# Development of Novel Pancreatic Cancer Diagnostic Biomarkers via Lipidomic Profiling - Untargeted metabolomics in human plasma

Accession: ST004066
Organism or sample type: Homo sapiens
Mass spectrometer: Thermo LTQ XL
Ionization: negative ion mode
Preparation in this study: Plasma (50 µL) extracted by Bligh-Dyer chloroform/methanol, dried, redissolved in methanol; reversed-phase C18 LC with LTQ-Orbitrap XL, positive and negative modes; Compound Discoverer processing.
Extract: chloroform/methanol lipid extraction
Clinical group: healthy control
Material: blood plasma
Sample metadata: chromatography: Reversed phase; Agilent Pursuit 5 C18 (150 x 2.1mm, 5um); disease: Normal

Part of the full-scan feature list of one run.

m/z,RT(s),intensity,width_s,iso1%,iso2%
390.2,143,4.4e4,3,-,-
91.0,146,3.1e5,5,-,-
155.0,146,5.2e4,46,-,-
213.0,147,1.0e5,129,-,-
175.0,149,2.7e5,85,-,-
91.0,156,2.2e5,5,-,-
267.1,160,6.4e4,7,-,-
265.1,170,2.0e5,10,-,-
297.2,173,8.9e4,15,-,-
233.1,173,1.1e5,7,-,-
311.2,178,7.3e4,6,-,-
277.1,178,4.8e4,2,-,-
91.0,180,2.8e5,2,-,-
311.1,180,1.0e5,2,-,-
242.9,180,1.0e5,66,-,-
215.2,180,7.2e4,7,-,-
159.0,180,6.4e4,56,-,-
316.9,180,6.0e4,41,-,-
306.9,180,5.9e4,43,-,-
130.0,180,5.0e4,26,-,-
173.1,180,4.7e4,38,-,-
239.1,187,1.1e5,8,-,-
311.2,188,3.0e5,11,17,-
315.3,194,5.4e4,3,-,-
391.3,197,4.3e6,7,26,3
427.3,197,5.6e5,7,24,-
429.3,197,1.7e5,6,-,-
459.3,199,3.2e5,7,-,-
449.3,199,1.4e5,7,-,-
271.2,200,6.2e4,4,-,-
91.0,201,2.4e5,9,-,-
113.0,202,1.3e6,94,-,-
325.2,202,5.3e5,8,20,-
242.9,202,9.9e4,23,-,-
293.2,202,2.0e5,7,-,-
241.2,202,1.5e5,6,-,-
105.0,202,9.2e4,23,-,-
250.1,205,9.3e5,7,15,-
249.1,207,2.0e5,6,-,-
181.0,209,3.0e5,34,-,-
249.0,209,2.6e5,37,-,-
238.9,209,1.1e5,23,-,-
316.9,209,9.7e4,35,-,-
130.0,210,5.4e4,6,-,-
323.2,212,6.4e5,5,-,-
313.1,212,1.9e5,5,-,-
277.2,212,1.5e5,5,-,-
315.1,212,6.8e4,2,-,-
339.2,214,5.3e5,9,20,-
407.2,214,5.5e4,4,-,-
297.2,215,1.5e5,9,-,-
306.9,218,4.2e4,4,-,-
130.0,219,5.9e4,16,-,-
243.2,221,1.1e5,7,-,-
169.0,221,4.6e4,45,-,-
257.2,221,7.6e4,31,-,-
229.2,221,3.8e4,9,-,-
512.3,222,9.6e4,5,-,-
586.3,223,9.9e4,6,-,-
473.3,230,3.4e5,6,27,-
378.2,230,1.4e5,5,-,-
538.3,231,3.4e5,5,24,-
297.2,232,1.1e5,9,-,-
299.3,232,1.1e5,27,-,-
269.2,232,7.6e4,8,-,-
159.1,234,4.2e4,5,-,-
187.1,235,4.8e4,34,-,-
249.1,235,1.8e5,5,-,-
612.3,237,2.1e5,6,38,-
588.3,238,3.1e5,5,30,-
524.3,238,2.2e5,5,32,25
500.3,240,1.4e5,4,-,-
564.3,241,1.2e6,5,31,5
295.2,241,8.8e4,4,-,-
554.3,241,6.6e4,4,-,-
632.3,241,6.1e4,4,-,-
476.3,241,1.9e5,5,-,-
285.2,243,8.4e4,34,-,-
346.2,244,5.9e4,3,-,-
379.2,246,2.6e5,4,-,-
333.2,246,7.1e4,3,-,-
452.3,247,4.4e4,3,-,-
159.1,248,3.9e4,11,-,-
175.0,248,4.6e4,8,-,-
103.0,249,8.4e4,4,-,-
145.1,249,4.3e4,28,-,-
590.3,250,6.5e4,2,-,-
608.3,251,9.2e4,10,-,-
271.2,251,8.6e4,7,-,-
532.3,251,3.6e4,5,-,-
530.3,251,1.0e5,8,-,-
155.0,252,3.3e4,4,-,-
540.3,253,3.6e6,6,27,5
480.3,253,5.1e4,5,-,-
452.3,254,1.8e5,5,22,-
339.2,257,1.2e6,4,24,-
566.3,258,1.1e6,5,29,5
297.2,258,1.7e5,4,-,-
556.3,258,6.1e4,4,-,-
373.2,258,5.3e4,2,-,-
